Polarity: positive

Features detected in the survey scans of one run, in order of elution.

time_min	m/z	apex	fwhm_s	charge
15.53	624.634	5.5e1	5	-
15.53	607.596	5.5e1	10	-
15.53	581.592	5.3e1	6	-
15.53	426.407	4.4e1	8	-
15.53	156.993	4.1e1	18	-
15.53	420.357	3.6e1	11	-
15.53	642.503	3.4e1	3	-
15.53	617.582	3.1e1	5	-
15.53	460.388	3.0e1	7	-
15.54	518.472	1.1e2	40	-
15.54	243.887	9.4e1	34	-
15.54	423.360	8.4e1	9	-
15.54	445.329	8.3e1	6	-
15.54	485.396	7.1e1	4	-
15.54	487.385	6.9e1	3	-
15.54	490.440	6.6e1	6	-
15.54	610.627	6.1e1	5	-
15.54	500.521	4.3e1	9	-
15.54	591.577	4.2e1	5	-
15.55	535.497	9.0e1	5	-
15.55	540.549	8.9e1	7	-
15.55	604.585	8.1e1	12	-
15.55	529.437	7.9e1	8	-
15.55	612.550	6.6e1	5	-
15.55	527.435	5.9e1	10	-
15.55	443.338	5.9e1	3	-
15.55	670.614	5.7e1	5	-
15.55	453.412	5.7e1	4	-
15.55	449.374	5.4e1	4	-
15.55	433.351	4.6e1	14	-
15.55	245.881	4.5e1	12	-
15.55	644.504	4.1e1	4	-
15.55	273.169	3.9e1	6	-
15.56	464.424	7.0e1	10	-
15.56	553.550	7.0e1	10	-
15.56	543.449	5.8e1	4	-
15.56	605.576	4.4e1	3	-
15.56	351.275	4.2e1	9	-
15.56	442.440	3.9e1	8	-
15.56	354.297	3.7e1	10	-
15.56	138.985	3.2e1	5	-
15.57	492.457	1.0e2	20	-
15.57	498.510	7.4e1	6	-
15.57	543.459	6.9e1	16	-
15.57	600.550	6.2e1	6	-
15.57	613.537	5.9e1	4	-
15.57	408.361	5.8e1	4	-
15.57	513.420	5.3e1	7	-
15.57	149.027	5.2e1	18	-
15.57	541.462	4.4e1	3	-
15.57	415.313	4.3e1	7	-
15.57	165.995	4.3e1	6	-
15.57	514.427	4.3e1	6	-
15.57	663.468	4.2e1	4	-
15.57	649.647	3.5e1	7	-
15.58	594.592	9.4e1	11	-
15.58	284.914	7.4e1	16	-
15.58	593.580	6.4e1	7	-
15.58	145.958	6.3e1	24	-
15.58	686.551	4.3e1	4	-
15.58	654.594	3.4e1	4	-
15.58	666.695	2.9e1	7	-
15.58	111.283	2.8e1	4	-
15.58	188.982	2.8e1	8	-
15.59	484.492	7.5e1	16	-
15.59	545.487	6.3e1	9	-
15.59	672.539	5.8e1	9	-
15.59	446.341	4.1e1	3	-
15.59	471.363	4.1e1	4	-
15.59	533.371	4.0e1	6	-
15.59	282.279	3.9e1	16	-
15.59	185.991	2.8e1	11	-
15.59	542.442	9.4e1	6	-
15.59	540.543	9.1e1	3	-
15.59	357.262	6.9e1	13	-
15.59	447.360	5.8e1	2	-
15.59	623.622	5.1e1	5	-
15.59	456.460	5.0e1	4	-
15.59	494.809	4.8e1	7	-
15.59	751.531	4.3e1	13	-
15.59	638.663	4.1e1	6	-
15.59	644.629	3.9e1	5	-
15.59	384.350	2.8e1	3	-
15.60	556.464	1.0e2	18	-
15.60	604.574	8.7e1	8	-
15.60	441.369	7.7e1	13	-
15.60	488.415	5.8e1	5	-
15.60	501.414	5.8e1	8	-
15.60	625.654	3.1e1	5	-
15.61	535.505	1.0e2	4	-
15.61	531.463	5.7e1	5	-
15.61	408.368	5.6e1	3	-
15.61	531.377	4.1e1	4	-
15.61	286.909	3.7e1	11	-
15.61	353.296	3.4e1	7	-
15.61	412.387	2.8e1	4	-
15.62	608.614	8.8e1	18	-
15.62	490.424	7.3e1	4	-
15.62	391.288	5.6e1	4	-
15.62	453.404	5.6e1	3	-
